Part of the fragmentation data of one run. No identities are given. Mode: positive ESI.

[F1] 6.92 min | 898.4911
m/z;Intensity
120.014;322
167.071;243
171.952;399
238.933;257
276.966;445
285.009;235
299.020;224
345.001;357
363.005;352
395.016;273
396.015;235
617.033;248
629.008;254
635.045;262
661.016;265
679.025;281
741.945;330
761.991;232
779.988;409
780.984;287
798.006;235
802.038;270
804.038;221
812.001;298
834.049;270
848.017;658
849.017;401
862.019;246
868.027;224
877.084;390
878.062;363
880.036;999
880.114;221
881.033;316
896.015;221
896.095;352

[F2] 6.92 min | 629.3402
m/z;Intensity
116.027;129
127.061;98
139.014;84
147.019;98
149.034;104
155.040;122
158.054;84
167.037;80
174.025;80
175.068;93
194.966;111
220.839;93
220.859;98
226.863;80
244.037;78
257.072;93
305.083;113
313.085;87
339.026;91
348.903;89
349.022;82
351.002;91
425.721;89
502.061;118
538.484;80
547.049;93
547.132;965
548.130;542
549.130;89
594.068;89
610.649;93
615.984;91
619.069;111
622.043;93
626.098;84
627.027;999

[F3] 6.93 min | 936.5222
m/z;Intensity
154.058;439
171.951;535
172.061;201
196.974;116
200.007;113
202.027;153
224.997;116
253.060;126
337.904;231
359.009;153
375.941;137
391.082;157
407.888;118
423.933;133
425.048;148
445.990;118
457.985;286
473.975;177
475.986;294
489.994;170
496.014;159
501.959;126
505.977;120
507.998;999
523.988;680
597.516;120
638.979;203
639.993;144
675.143;135
732.995;137
918.081;153
918.966;118
924.049;393
932.004;124
933.036;168
934.023;430

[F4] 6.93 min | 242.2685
m/z;Intensity
130.915;999
144.079;847
150.040;782
155.998;847
160.009;890
160.898;826
181.084;869
186.111;782
229.016;804
240.044;999

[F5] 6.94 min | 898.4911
m/z;Intensity
116.045;381
249.091;343
288.171;457
337.980;326
345.074;660
363.080;622
395.098;525
421.026;394
494.100;343
507.081;419
521.100;322
539.106;313
543.069;334
647.133;495
661.151;461
679.156;597
680.168;411
742.104;398
780.152;385
812.169;390
848.193;999
849.190;330
852.242;360
862.210;440
863.198;334
866.212;495
868.204;411
876.248;821
877.262;436
878.256;390
880.226;715
881.223;330
894.277;423
895.264;567
896.206;694
896.260;898

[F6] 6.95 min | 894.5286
m/z;Intensity
116.047;295
201.083;264
238.989;236
281.033;270
303.966;225
314.111;236
323.963;354
332.075;205
334.133;222
345.069;222
360.332;205
363.078;267
395.102;260
466.100;208
502.153;257
517.105;312
539.107;239
606.129;212
629.134;246
635.175;225
661.144;215
708.222;215
734.167;215
742.102;302
780.151;468
834.235;225
848.208;347
852.234;350
862.207;257
866.200;205
876.259;812
877.259;999
878.255;468
879.257;281
880.229;541
892.236;215

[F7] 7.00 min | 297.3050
m/z;Intensity
95.068;999
109.081;685
178.064;944
179.101;648
220.887;796
254.209;814
257.190;592
261.069;833
279.208;814
292.927;666

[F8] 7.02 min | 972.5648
m/z;Intensity
111.000;164
277.968;193
306.963;149
323.897;191
327.039;154
359.011;250
377.013;154
457.119;166
550.952;273
582.961;171
602.993;149
621.000;429
622.009;164
623.007;156
645.072;174
651.011;253
654.021;183
657.077;191
659.073;186
675.064;159
689.032;206
703.044;761
704.050;176
705.059;342
721.040;196
722.057;149
735.054;568
736.058;407
737.054;201
753.067;999
754.076;359
755.052;218
875.964;355
876.956;159
954.079;149
970.066;183

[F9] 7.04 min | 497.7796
m/z;Intensity
120.039;201
154.091;123
163.112;123
171.989;90
184.055;117
202.064;169
220.073;614
224.044;165
242.050;999
303.038;87
304.030;85
342.083;97
353.084;99
359.087;140
360.098;85
363.090;250
364.117;105
367.088;93
372.091;135
379.099;265
380.097;206
489.052;88
489.128;210
490.125;91
494.466;158

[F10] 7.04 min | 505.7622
m/z;Intensity
242.048;51
271.017;66
276.018;49
279.994;48
300.053;48
302.015;60
303.013;44
306.037;43
311.020;44
315.015;53
321.038;149
331.026;96
345.040;60
346.051;123
347.046;71
352.043;44
359.090;49
362.061;159
363.073;180
364.069;91
371.071;119
372.074;59
373.057;51
374.072;43
378.067;60
380.073;79
387.079;210
396.081;999
397.082;391
397.143;45
398.079;90
485.666;46
499.127;43

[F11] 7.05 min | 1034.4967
m/z;Intensity
96.060;71
230.111;71
234.103;74
260.051;65
358.085;76
445.115;61
459.117;59
542.029;63
587.177;72
645.982;67
697.048;71
714.074;112
715.059;165
717.055;125
769.147;188
787.151;77
797.118;316
798.129;126
798.956;70
799.123;254
800.115;240
815.127;884
816.129;582
817.123;999
818.125;290
819.125;176
820.176;61
840.837;70
916.184;65
972.157;80
981.149;61
1002.270;70
1014.337;99
1016.189;72
1017.188;71
1032.245;124

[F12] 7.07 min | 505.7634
m/z;Intensity
130.085;23
154.124;41
200.163;44
242.102;30
271.078;34
272.080;33
296.091;35
302.075;25
320.112;32
321.104;52
330.108;27
331.093;42
337.116;48
338.112;28
340.098;53
345.133;26
346.118;34
352.124;35
362.141;106
363.145;135
363.655;53
364.143;24
371.144;111
372.153;48
378.151;38
380.143;38
380.654;35
387.158;99
387.661;73
388.157;27
396.165;999
396.667;528
397.165;249
397.664;59
398.162;47
498.724;26

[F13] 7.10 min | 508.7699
m/z;Intensity
154.121;73
217.009;57
238.031;57
242.093;65
247.047;56
258.065;88
271.073;82
286.071;57
290.076;76
302.076;69
311.083;79
339.110;77
340.094;58
362.142;164
363.144;95
363.651;120
364.655;76
366.122;62
371.149;67
372.148;137
380.151;85
381.670;56
387.160;166
387.662;60
388.164;77
396.165;999
396.667;618
397.166;455
397.665;160
398.162;178
495.512;58
499.219;80
505.716;332
506.223;496
506.719;209
507.227;188

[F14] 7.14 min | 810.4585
m/z;Intensity
48.907;252
176.036;252
196.989;271
233.072;252
245.047;271
250.037;319
256.021;257
302.013;247
312.003;324
331.976;257
339.013;295
395.013;338
421.978;257
480.028;304
528.610;271
585.006;338
639.395;266
650.993;661
652.999;286
668.017;338
685.991;324
704.059;452
730.140;276
762.016;714
774.081;366
778.067;462
789.045;300
790.059;381
791.044;276
791.900;304
792.045;999
793.067;338
794.076;409
795.086;286
806.048;447
808.037;947

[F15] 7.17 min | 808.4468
m/z;Intensity
116.023;246
163.996;232
221.040;136
269.069;142
311.985;142
335.986;136
339.011;174
352.040;171
359.971;147
375.023;163
380.009;163
423.025;198
473.989;139
536.995;139
588.898;158
594.966;163
598.028;160
620.990;320
642.014;155
650.995;222
652.000;259
652.991;160
704.027;192
720.024;139
740.045;136
742.036;139
762.017;999
763.023;403
764.020;240
789.752;144
790.060;203
792.045;726
793.047;179
794.039;283
804.031;163
806.030;475

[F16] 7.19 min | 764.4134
m/z;Intensity
187.956;551
198.987;467
199.032;467
222.982;551
229.041;551
278.035;523
281.045;448
288.798;448
301.981;439
352.021;504
398.975;439
453.028;448
468.038;439
474.029;765
488.032;439
521.958;514
525.081;439
597.039;691
611.000;467
651.001;541
652.991;588
679.665;476
685.075;495
720.040;710
728.067;448
729.074;812
731.103;439
746.023;812
746.137;476
748.040;999
749.035;476
750.053;467
751.052;532
757.036;514
761.509;458
762.018;541

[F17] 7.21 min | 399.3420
m/z;Intensity
111.994;878
129.017;636
165.059;606
175.035;696
190.817;636
198.929;530
208.003;651
243.811;636
243.985;636
277.713;621
287.192;636
397.120;999
397.292;545

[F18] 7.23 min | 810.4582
m/z;Intensity
116.048;143
189.093;93
219.038;90
248.086;90
266.097;148
276.105;186
278.090;111
299.097;114
312.094;120
322.086;88
339.079;151
344.113;125
363.132;114
365.077;108
373.165;90
379.099;92
408.140;112
477.167;108
492.795;95
523.104;92
572.181;104
616.183;104
621.123;112
623.132;108
701.679;98
740.170;112
762.166;119
790.202;202
792.217;999
793.219;541
794.212;641
795.216;260
796.161;95
806.175;108
807.225;109
808.205;869

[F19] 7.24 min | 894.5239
m/z;Intensity
163.044;796
244.080;734
247.077;433
259.929;469
377.084;477
382.982;460
391.109;707
412.168;460
432.078;469
470.139;460
535.103;469
619.165;433
663.170;433
696.070;557
749.123;486
766.141;919
775.190;460
777.047;513
790.219;469
802.222;583
830.190;522
834.244;513
836.237;866
848.204;575
852.243;548
866.206;592
867.210;734
874.237;999
876.244;486
878.201;557
878.256;539
879.223;583
880.209;902
891.255;566
892.263;495
892.326;592

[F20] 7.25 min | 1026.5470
m/z;Intensity
121.044;367
171.051;359
204.062;414
226.897;398
230.038;390
242.868;359
326.065;421
327.043;515
361.103;367
386.194;445
416.075;359
433.108;382
508.100;453
516.122;999
517.130;726
517.204;406
557.098;421
564.055;421
570.519;390
580.782;390
648.130;624
720.174;367
735.193;624
744.229;398
775.161;367
819.176;632
848.212;640
918.214;359
964.253;491
977.288;367
980.203;585
1005.289;429
1006.282;468
1011.268;546
1014.253;382
1024.287;585

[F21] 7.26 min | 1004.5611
m/z;Intensity
110.046;351
120.042;390
171.986;338
205.115;338
210.106;331
226.908;364
277.029;344
310.052;417
332.067;351
360.083;390
380.988;338
401.134;364
410.124;357
438.101;483
454.124;893
486.139;483
490.057;338
525.053;344
540.092;377
560.202;338
653.154;470
721.156;463
878.239;496
879.193;410
879.264;430
880.261;510
922.223;430
923.214;338
924.204;774
940.231;999
941.224;761
958.233;814
959.226;596
960.236;768
1002.279;417
1002.299;390

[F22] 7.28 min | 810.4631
m/z;Intensity
116.024;226
156.034;82
165.022;89
205.994;69
224.021;62
233.043;59
248.026;60
250.043;82
253.039;90
266.043;72
294.031;70
295.030;68
299.036;98
300.080;58
316.007;98
349.049;69
382.079;67
391.049;70
400.038;123
408.049;93
409.048;97
421.027;59
444.009;88
460.003;97
584.996;58
666.997;57
722.008;59
790.060;66
792.054;999
793.058;483
794.050;421
795.049;120
796.053;72
806.058;99
807.068;126
808.039;177

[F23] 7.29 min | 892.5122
m/z;Intensity
109.904;561
138.066;447
244.021;430
249.044;526
281.035;955
282.992;517
299.033;500
330.033;438
347.070;526
409.025;508
410.964;464
465.798;464
477.063;605
504.030;482
510.016;500
532.065;464
535.031;464
556.025;438
605.095;482
633.041;999
644.936;430
740.081;438
802.056;806
834.145;430
848.019;631
852.069;859
862.032;552
872.288;438
874.061;526
875.085;727
876.075;491
876.171;473
878.044;841
880.029;798
888.035;622
890.078;587

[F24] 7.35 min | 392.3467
m/z;Intensity
109.042;162
123.063;183
139.007;131
151.102;158
164.106;234
166.088;134
192.131;169
192.152;189
193.144;131
206.151;238
207.150;158
220.165;279
221.177;999
222.145;155
222.174;134
222.203;131
236.164;331
238.182;176
249.197;155
250.177;431
252.783;131
258.157;189
263.233;148
264.200;141
277.198;248
290.216;241
290.253;134
295.227;158
328.195;141
336.207;189
345.212;189
349.023;200
349.172;152
372.206;134
374.301;551
375.309;362

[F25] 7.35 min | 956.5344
m/z;Intensity
116.069;337
154.120;461
166.139;343
172.024;822
213.096;343
216.120;414
275.203;443
293.210;390
308.187;390
312.182;402
338.042;331
376.098;408
377.091;420
385.232;402
388.193;367
395.227;337
406.263;431
409.125;378
410.200;420
413.219;414
458.176;999
476.184;449
490.202;615
491.202;449
492.181;449
506.185;615
508.209;863
535.219;325
552.199;816
588.260;378
628.293;390
646.317;337
902.433;461
937.421;461
952.382;650
956.528;715

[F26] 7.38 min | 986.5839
m/z;Intensity
158.960;200
234.128;182
277.079;402
324.028;213
359.156;241
377.169;309
409.194;327
421.116;218
503.190;280
552.179;192
575.266;247
583.204;332
584.207;252
621.258;805
622.247;208
653.289;218
654.292;205
657.358;184
675.315;208
703.340;612
704.342;547
705.349;215
706.338;319
707.385;252
708.384;195
721.346;387
735.362;999
736.364;283
737.345;296
738.351;195
753.374;857
754.372;740
755.383;358
968.490;379
969.486;205
984.390;208

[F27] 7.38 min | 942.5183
m/z;Intensity
181.157;301
347.159;290
397.192;305
409.192;370
475.220;232
491.195;240
491.215;355
509.155;259
509.221;286
514.225;248
523.230;278
541.234;400
599.294;206
645.293;210
646.296;503
673.282;206
677.338;259
679.311;225
695.333;736
697.326;232
815.389;221
839.359;274
879.424;290
880.452;385
882.406;297
897.440;229
898.457;393
916.456;217
917.428;248
920.380;244
924.456;221
924.472;213
937.419;309
938.411;999
939.405;244
940.418;469

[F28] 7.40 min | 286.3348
m/z;Intensity
123.125;483
160.925;384
186.999;505
199.067;406
223.208;450
240.934;582
268.303;483
278.316;384
279.077;450
282.167;571
284.296;988
284.337;999

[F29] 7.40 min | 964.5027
m/z;Intensity
109.061;292
168.101;316
174.113;347
220.053;316
264.115;304
265.203;335
309.165;310
349.182;304
352.133;391
387.667;347
509.198;316
541.238;335
577.244;329
692.252;471
696.336;335
710.292;316
711.387;298
753.084;353
794.263;385
804.380;428
836.327;552
863.382;366
864.321;447
880.446;391
902.449;887
903.430;571
934.383;310
936.438;968
937.426;316
938.432;428
939.429;353
944.505;335
960.082;335
960.454;397
961.457;391
962.397;999

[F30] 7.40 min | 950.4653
m/z;Intensity
138.093;445
153.092;429
171.117;406
176.128;406
181.127;367
204.101;390
361.216;398
380.221;375
424.200;390
430.904;453
433.160;382
442.194;367
479.724;429
491.087;382
496.317;453
508.203;655
551.227;390
676.454;507
680.315;445
705.323;398
760.304;414
776.359;375
833.387;414
851.470;414
906.348;414
919.408;406
930.364;445
930.495;414
931.494;453
932.358;421
933.505;663
936.439;375
937.448;554
946.386;460
947.435;382
948.405;999

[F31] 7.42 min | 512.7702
m/z;Intensity
154.123;82
194.082;81
259.056;78
270.069;87
287.105;97
295.072;79
303.080;82
311.103;89
315.081;108
329.104;81
335.105;89
336.126;84
338.117;85
345.127;87
346.119;84
362.137;223
363.148;340
363.987;82
364.138;122
371.139;220
371.651;144
372.138;125
378.143;79
387.157;180
387.660;131
388.159;90
396.163;999
396.666;738
397.165;226
398.175;103
418.662;90
431.291;84
436.680;87
452.729;81
502.722;84
505.718;158

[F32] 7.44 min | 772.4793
m/z;Intensity
110.059;66
116.070;87
124.116;73
237.125;71
242.116;68
272.202;68
298.178;110
299.157;78
299.187;70
334.158;231
335.164;84
352.167;69
406.214;70
467.228;325
468.238;81
469.225;140
499.291;97
550.257;64
606.308;90
650.317;182
651.324;64
652.319;64
682.345;448
683.349;253
684.345;171
685.336;71
736.389;86
750.377;65
751.373;79
752.370;130
753.368;99
754.401;999
755.404;378
756.400;508
757.406;246
758.410;97

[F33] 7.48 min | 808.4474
m/z;Intensity
224.045;141
231.059;76
235.084;76
244.131;164
250.143;487
253.162;77
276.161;91
288.156;92
290.136;74
350.200;81
359.194;95
390.142;116
410.233;149
413.187;77
428.198;84
446.206;97
460.233;84
465.219;85
499.226;80
512.222;89
562.276;153
579.273;95
596.274;129
602.880;79
628.297;225
629.287;85
762.372;149
772.403;77
790.406;119
791.396;111
792.384;196
794.395;999
795.399;498
796.394;152
806.335;122
806.386;91

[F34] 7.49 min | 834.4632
m/z;Intensity
116.070;392
156.108;376
222.080;455
228.959;543
243.094;415
291.138;392
309.169;440
310.185;392
341.191;432
357.148;399
483.127;487
492.881;376
549.276;655
566.895;415
585.256;935
586.258;751
587.258;815
588.290;999
589.291;511
632.330;471
651.266;911
652.271;440
668.290;575
799.414;479
806.984;392
812.230;528
812.394;519
813.250;432
814.221;887
818.401;751
820.424;551
822.492;423
824.413;384
831.239;464
832.414;583
832.937;408

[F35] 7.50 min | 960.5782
m/z;Intensity
109.099;120
116.069;199
156.107;192
172.128;160
185.107;120
202.107;120
226.954;120
233.154;149
242.120;131
284.186;142
312.113;167
398.240;138
408.212;118
467.334;124
498.298;142
538.283;127
554.204;120
620.243;131
659.384;118
774.815;122
778.464;124
790.395;170
795.404;118
834.879;133
874.485;145
910.462;131
925.445;154
926.469;131
942.482;999
943.487;448
944.489;452
945.479;122
946.499;131
956.457;242
957.451;174
958.459;359

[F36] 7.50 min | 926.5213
m/z;Intensity
111.082;250
200.130;232
234.139;303
249.017;241
295.090;290
345.157;397
353.136;250
379.171;236
395.187;446
489.179;241
495.194;375
617.894;232
622.215;263
675.313;718
676.304;276
678.322;250
746.385;250
770.286;486
794.344;232
805.250;236
826.361;357
870.365;299
876.416;303
877.411;388
894.415;259
906.445;268
908.445;330
909.442;299
910.425;330
910.491;424
912.471;241
922.017;999
922.398;455
923.014;397
923.399;482
924.510;254

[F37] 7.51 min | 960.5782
m/z;Intensity
119.083;127
165.168;108
185.091;103
187.111;108
188.015;106
199.096;122
229.119;103
264.113;116
296.157;213
346.167;118
379.194;108
428.186;106
457.259;108
458.225;106
477.254;106
496.217;127
558.334;114
590.299;120
609.249;108
612.327;160
612.372;118
623.670;122
630.314;112
635.322;141
673.331;106
724.494;116
740.333;118
892.444;141
912.441;154
942.489;999
943.496;323
944.488;376
945.489;273
956.468;112
957.478;160
958.459;213

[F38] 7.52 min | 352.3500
m/z;Intensity
78.983;85
95.091;118
97.063;98
109.080;81
129.075;122
137.095;90
142.159;78
148.150;78
151.112;87
153.149;79
169.127;81
173.139;68
189.163;72
195.175;68
196.167;70
199.166;81
205.155;76
210.159;79
211.166;68
212.200;70
217.200;100
218.181;98
219.178;89
226.178;87
227.039;76
251.205;157
258.890;74
264.954;105
267.158;113
307.291;72
308.306;111
317.286;271
331.303;81
332.217;76
335.294;999
336.301;183

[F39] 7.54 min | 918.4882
m/z;Intensity
217.103;115
244.133;127
278.124;120
288.919;125
295.104;122
337.064;113
352.254;130
360.182;165
365.834;118
376.893;132
414.196;132
421.142;127
471.131;111
489.336;115
550.930;148
615.281;167
651.264;196
669.354;118
674.300;118
696.360;113
765.307;125
790.005;132
815.150;130
815.327;144
816.324;120
834.419;115
869.419;132
875.398;125
882.396;148
883.408;144
896.405;134
903.462;189
913.436;127
914.431;999
915.426;584
916.424;698

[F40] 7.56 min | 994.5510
m/z;Intensity
151.107;426
157.097;426
176.134;360
185.094;672
188.122;377
199.107;360
225.127;410
300.088;369
304.062;369
308.194;491
316.097;385
326.202;418
326.691;385
338.096;360
379.187;393
435.380;434
492.249;385
498.289;369
587.088;385
649.301;360
691.297;500
698.819;418
709.755;450
765.332;508
767.323;434
782.416;377
827.519;401
839.318;532
872.445;369
928.481;377
951.460;598
974.517;483
976.479;557
978.515;532
991.510;426
992.468;999

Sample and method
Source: Cyanobacteria
MS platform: maXis
Preparation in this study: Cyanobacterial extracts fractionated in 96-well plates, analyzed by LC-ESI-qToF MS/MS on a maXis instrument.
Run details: method: LC-ESI-qToF MS/MS, maXis
Title: Cyanobacteria
